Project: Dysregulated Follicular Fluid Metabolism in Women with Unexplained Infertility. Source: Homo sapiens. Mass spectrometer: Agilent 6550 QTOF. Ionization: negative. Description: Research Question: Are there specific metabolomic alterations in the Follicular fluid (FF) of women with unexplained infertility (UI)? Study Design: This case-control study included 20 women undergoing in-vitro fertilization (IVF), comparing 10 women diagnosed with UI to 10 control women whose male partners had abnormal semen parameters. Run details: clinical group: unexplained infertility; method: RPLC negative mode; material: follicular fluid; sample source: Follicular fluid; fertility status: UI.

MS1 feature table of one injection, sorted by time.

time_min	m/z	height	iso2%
16.20	961.015	1.6e3	-
16.20	973.014	1.6e3	-
16.20	997.016	1.5e3	-
16.20	629.550	1.1e3	-
16.26	196.998	2.1e3	-
16.26	320.736	1.7e3	-
16.26	963.011	1.5e3	-
16.27	875.011	1.8e3	-
16.27	845.007	1.8e3	-
16.27	913.013	1.7e3	-
16.27	993.018	1.7e3	-
16.27	959.014	1.6e3	-
16.27	977.010	1.4e3	-
16.27	510.878	1.2e3	-
16.27	397.217	8.6e2	-
16.29	145.004	1.1e3	-
16.29	205.836	1.0e3	-
16.31	238.993	2.4e3	-
16.31	835.012	2.0e3	-
16.31	927.014	1.6e3	-
16.31	172.999	1.2e3	-
16.31	506.880	1.2e3	-
16.32	829.009	2.0e3	-
16.32	576.800	1.1e3	-
16.34	753.006	2.5e3	-
16.34	853.010	2.2e3	-
16.34	813.009	2.0e3	-
16.34	983.018	1.6e3	-
16.34	157.860	1.1e3	-
16.36	873.011	1.9e3	-
16.36	989.011	1.5e3	-
16.36	379.075	1.4e3	-
16.36	819.535	9.3e2	-
16.40	801.008	2.4e3	-
16.40	811.009	2.3e3	-
16.40	795.004	2.1e3	-
16.40	238.990	2.0e3	-
16.40	871.011	2.0e3	-
16.40	817.010	1.9e3	-
16.40	905.014	1.6e3	-
16.40	953.013	1.5e3	-
16.40	991.016	1.5e3	-
16.40	999.016	1.5e3	-
16.40	208.840	1.0e3	-
16.45	765.007	2.3e3	-
16.45	779.008	2.3e3	-
16.45	815.009	2.2e3	-
16.45	825.010	2.0e3	-
16.45	865.011	2.0e3	-
16.45	903.012	2.0e3	-
16.45	921.013	1.9e3	-
16.45	893.012	1.8e3	-
16.45	322.734	1.7e3	-
16.45	949.014	1.6e3	-
16.45	995.012	1.3e3	-
16.51	699.003	2.4e3	-
16.51	703.004	2.4e3	-
16.51	843.009	2.2e3	-
16.51	861.010	2.1e3	-
16.51	184.982	2.0e3	-
16.51	881.011	1.9e3	-
16.51	943.013	1.8e3	-
16.51	891.012	1.8e3	-
16.51	931.014	1.8e3	-
16.51	895.009	1.7e3	-
16.51	183.003	1.7e3	-
16.51	951.016	1.7e3	-
16.51	955.015	1.7e3	-
16.51	941.015	1.6e3	-
16.51	321.203	1.5e3	-
16.52	727.005	2.5e3	-
16.52	769.005	2.4e3	-
16.52	212.994	2.4e3	-
16.52	759.006	2.3e3	-
16.52	369.121	2.2e3	-
16.52	323.100	2.0e3	-
16.52	176.994	2.0e3	-
16.52	397.217	1.9e3	-
16.52	397.150	1.9e3	-
16.52	849.003	1.8e3	-
16.52	929.014	1.8e3	-
16.52	158.985	1.7e3	-
16.52	975.016	1.7e3	-
16.52	381.226	1.6e3	-
16.52	144.989	1.5e3	-
16.52	969.015	1.5e3	-
16.56	761.006	2.4e3	-
16.56	206.992	2.1e3	-
16.56	383.136	2.0e3	-
16.56	132.988	2.0e3	-
16.56	877.011	1.9e3	-
16.56	112.983	1.4e3	-
16.56	307.152	1.2e3	-
16.56	150.998	1.1e3	-
16.57	174.995	1.8e3	-
16.57	172.997	1.4e3	-
16.62	260.757	2.5e3	-
16.62	140.915	1.9e3	-
16.62	138.917	1.8e3	-
16.62	141.866	1.6e3	-
16.62	316.717	1.5e3	-
16.68	187.867	2.2e3	-
16.68	193.082	1.9e3	-
16.68	115.918	1.7e3	-
16.68	653.006	1.7e3	-
16.68	314.720	1.3e3	-
16.68	177.838	1.3e3	-
16.68	162.014	8.9e2	-
16.72	221.846	2.3e3	-
16.72	223.844	2.2e3	-
16.72	126.901	1.5e3	-
16.72	821.619	1.2e3	-
16.72	184.874	9.9e2	-
16.74	348.995	2.3e3	-
16.74	116.925	1.7e3	-
16.74	577.006	1.6e3	-
16.74	888.933	9.3e2	-
16.77	847.617	2.4e3	-
16.77	165.833	1.5e3	-
16.77	795.519	1.5e3	-
16.77	796.532	1.2e3	-
16.77	842.526	1.2e3	-
16.77	840.519	1.2e3	-
16.77	802.543	1.0e3	-
16.77	845.620	1.0e3	-
16.77	819.605	8.9e2	-
16.77	850.644	8.4e2	-
16.81	817.523	1.6e3	-
16.81	845.559	1.6e3	-
16.81	478.990	1.4e3	-
16.86	164.923	2.4e3	-
16.86	230.989	1.6e3	-
16.90	266.983	2.3e3	-
16.90	168.989	6.5e2	-
16.91	568.351	1.0e3	-
16.93	141.887	2.4e3	-
16.93	506.315	1.8e3	-
16.93	378.993	1.3e3	-
16.93	602.292	1.0e3	-
16.93	502.260	1.0e3	-
16.93	564.317	8.4e2	-
16.93	202.825	8.2e2	-
16.93	612.253	4.6e2	-
16.93	618.280	4.1e2	-
16.97	141.884	2.1e3	-
16.97	588.250	2.0e3	-
16.97	528.285	1.7e3	-
16.97	590.248	1.6e3	-
16.97	110.904	1.3e3	-
16.97	255.228	1.1e3	-
16.97	642.186	6.8e2	-
16.97	614.255	5.6e2	-
17.00	158.889	1.4e3	-
17.00	452.265	8.9e2	-
17.00	478.285	8.7e2	-
17.00	112.902	7.2e2	-
17.00	604.295	4.3e2	-
17.04	143.883	1.5e3	-
17.04	202.988	6.8e2	-
17.04	165.016	4.3e2	-
17.08	118.027	7.1e2	-
17.08	154.058	4.5e2	-
17.09	177.842	8.4e2	-
17.09	171.834	8.1e2	-
17.09	188.993	6.1e2	-
17.09	145.881	5.5e2	-
17.11	326.984	5.9e2	-
17.11	352.983	4.8e2	-
17.11	232.797	3.5e2	-
17.13	361.002	5.3e2	-
17.13	167.830	2.8e2	-
17.14	390.987	5.4e2	-
17.14	421.008	4.7e2	-
17.17	162.015	9.5e2	-
17.17	173.833	9.2e2	-
17.19	134.886	1.0e3	-
17.19	282.986	7.6e2	-
17.21	186.996	6.0e2	-
17.21	288.986	4.1e2	-
17.22	280.979	6.1e2	-
17.22	348.993	4.4e2	-
17.24	202.987	5.4e2	-
17.26	146.986	8.7e2	-
17.26	234.997	5.6e2	-
17.26	236.795	4.2e2	-
17.27	238.794	3.5e2	-
17.27	265.842	3.3e2	-
17.29	268.986	5.6e2	-
17.29	164.990	3.8e2	-
17.29	230.797	3.3e2	-
17.29	268.792	3.0e2	-
17.31	136.859	1.2e3	-
17.31	126.898	5.6e2	-
17.31	200.993	3.6e2	-
17.31	204.821	3.3e2	-
17.34	204.986	6.3e2	-
17.34	234.795	5.0e2	-
17.34	202.798	4.1e2	-
17.38	220.981	7.3e2	-
17.38	171.008	5.6e2	-
17.38	139.951	5.4e2	-
17.38	144.990	2.9e2	-
17.40	176.921	2.1e3	-
17.40	192.888	1.7e3	-
17.40	202.922	6.6e2	-
17.40	233.797	3.8e2	-
17.42	140.947	2.4e3	-
17.42	228.858	1.7e3	-
17.42	178.919	1.2e3	-
17.42	406.898	5.9e2	-
17.43	148.887	1.9e3	-
17.43	131.933	1.0e3	-
17.43	133.930	7.1e2	-
17.43	175.835	6.0e2	-
17.43	186.911	3.8e2	-
17.45	158.915	2.1e3	-
17.45	190.885	1.4e3	-
17.45	178.879	1.4e3	-
17.45	168.944	1.1e3	-
17.45	194.888	1.1e3	-
17.45	223.840	8.6e2	-
17.45	179.839	5.4e2	-
17.45	180.876	4.7e2	-
17.45	186.952	4.6e2	-
17.45	122.891	4.5e2	-
17.47	226.863	1.7e3	-
17.47	205.834	4.5e2	-
17.47	208.932	4.5e2	-
17.48	212.889	1.1e3	-
17.48	168.847	1.0e3	-
17.48	136.910	9.5e2	-
17.48	236.893	6.3e2	-
17.48	222.920	5.0e2	-
17.48	177.840	4.9e2	-
17.52	170.941	1.2e3	-
17.52	114.951	6.5e2	-
17.52	254.934	5.8e2	-
17.53	218.927	1.0e3	-
17.53	238.891	4.5e2	-
17.53	406.893	4.4e2	-
17.53	180.857	4.0e2	-
17.53	125.869	3.8e2	-
17.57	210.894	2.0e3	-
17.57	144.943	1.2e3	-
17.57	182.950	9.7e2	-
17.57	184.947	9.5e2	-
17.57	223.838	9.0e2	-
17.57	202.802	3.3e2	-
17.58	172.921	2.3e3	-
17.58	220.922	1.2e3	-
17.58	272.869	5.8e2	-
17.60	130.920	2.1e3	-
17.60	152.974	7.6e2	-
17.60	180.968	6.2e2	-
17.60	346.885	5.6e2	-
17.60	268.901	5.5e2	-
17.60	216.919	5.2e2	-
17.60	207.832	4.2e2	-
17.62	208.897	1.5e3	-
17.62	132.881	1.0e3	-
17.62	116.947	7.9e2	-
17.62	202.957	6.5e2	-
17.62	236.896	5.5e2	-
17.62	141.864	4.7e2	-
17.63	158.948	9.4e2	-
17.63	200.916	7.4e2	-
17.63	175.833	6.7e2	-
17.63	232.924	6.2e2	-
17.63	205.837	5.0e2	-
17.63	176.958	3.6e2	-
17.65	170.987	4.8e2	-
17.67	154.953	1.1e3	-
17.67	218.924	9.4e2	-
17.67	110.904	5.9e2	-
17.68	234.926	1.9e3	-
17.68	194.924	1.6e3	-
17.68	160.911	1.4e3	-
17.68	202.800	3.6e2	-
17.70	252.937	1.1e3	-
17.70	170.841	8.9e2	-
17.70	250.893	5.0e2	-
17.70	216.915	4.3e2	-
17.72	330.912	1.8e3	-
17.72	270.902	1.8e3	-
17.72	165.831	6.6e2	-
17.72	214.921	4.9e2	-
17.72	312.880	4.4e2	-
17.72	280.932	4.0e2	-
17.75	188.975	5.0e2	-
17.77	232.926	6.1e2	-
17.77	180.971	5.1e2	-
17.78	115.914	5.9e2	-
17.78	168.847	5.5e2	-
17.80	138.917	5.7e2	-
17.80	406.897	5.1e2	-
17.80	162.015	4.4e2	-
17.82	136.888	7.9e2	-
17.82	175.836	7.2e2	-
17.82	184.945	6.6e2	-
17.82	205.834	6.2e2	-
17.82	236.906	5.7e2	-
17.83	272.902	6.9e2	-
17.83	157.949	3.4e2	-
17.85	184.873	5.1e2	-
17.85	130.990	4.9e2	-
17.85	136.860	4.2e2	-
17.87	177.838	5.9e2	-
17.87	346.886	5.4e2	-
17.87	228.845	4.8e2	-
17.88	264.776	2.9e2	-
17.90	144.941	8.0e2	-
17.92	176.907	7.3e2	-
17.92	218.924	5.4e2	-
17.92	188.978	4.7e2	-
17.95	132.878	1.1e3	-
17.95	155.861	9.8e2	-
17.95	152.975	4.7e2	-
17.97	143.865	3.3e2	-
17.99	170.844	7.6e2	-
17.99	115.917	4.8e2	-
17.99	190.883	4.1e2	-
17.99	162.999	3.7e2	-
17.99	296.904	2.6e2	-
18.00	136.888	1.0e3	-
18.00	175.834	5.7e2	-
18.00	176.915	5.5e2	-
18.00	346.879	5.1e2	-
18.00	159.840	4.3e2	-
18.00	220.842	4.2e2	-
18.00	230.834	2.9e2	-
18.02	194.877	4.1e2	-
18.04	259.809	8.4e2	-
18.05	217.845	3.1e2	-
18.05	154.989	3.1e2	-
18.07	220.983	4.0e2	-
18.09	141.886	1.1e3	-
18.09	170.878	9.0e2	-
18.09	218.927	6.3e2	-
18.09	272.900	5.7e2	-
18.09	177.834	4.5e2	-
18.10	134.888	1.7e3	-
18.10	126.900	5.8e2	-
18.12	138.920	5.2e2	-
18.15	212.887	5.8e2	-
18.15	256.761	5.3e2	-
18.15	122.892	5.1e2	-
18.15	168.831	4.6e2	-
18.17	132.881	1.2e3	-
18.17	176.912	6.3e2	-
18.17	208.931	4.7e2	-
18.19	314.874	2.9e2	-
18.20	134.891	2.0e3	-
18.20	143.883	6.6e2	-
18.22	223.837	6.3e2	-
18.22	254.765	4.4e2	-
18.24	234.926	1.1e3	-
18.24	262.776	4.8e2	-
18.24	172.953	4.2e2	-
18.24	114.929	3.6e2	-
18.25	212.890	6.0e2	-
18.25	184.870	5.1e2	-
18.25	112.902	3.9e2	-
18.29	150.856	8.2e2	-
18.29	164.923	4.1e2	-
18.29	186.853	3.9e2	-
18.35	160.912	7.0e2	-
18.35	170.844	7.0e2	-
18.35	406.898	4.4e2	-
18.35	268.909	3.8e2	-
18.37	159.844	6.6e2	-
18.37	204.822	3.4e2	-
18.39	140.913	4.7e2	-
18.39	179.837	4.2e2	-
18.44	252.937	6.3e2	-
18.44	168.945	4.9e2	-
18.44	129.889	4.1e2	-
18.45	202.957	4.7e2	-
18.47	272.899	4.8e2	-
18.49	132.878	9.0e2	-
18.49	184.947	4.6e2	-
18.54	223.835	5.5e2	-
18.54	152.881	4.6e2	-
18.56	170.943	4.4e2	-
18.57	153.862	9.8e2	-
18.57	144.942	4.9e2	-
18.57	179.836	4.2e2	-
18.57	220.842	4.1e2	-
18.59	205.835	4.6e2	-
18.59	152.976	3.9e2	-
18.61	158.889	8.8e2	-
18.61	173.837	7.7e2	-
18.61	110.900	4.0e2	-
18.62	221.837	2.5e3	-
18.62	152.877	5.4e2	-
18.62	202.797	5.3e2	-
18.62	258.757	3.4e2	-
18.64	184.873	6.3e2	-
18.66	182.952	3.0e2	-
18.67	255.816	2.1e3	-
18.67	194.924	9.6e2	-
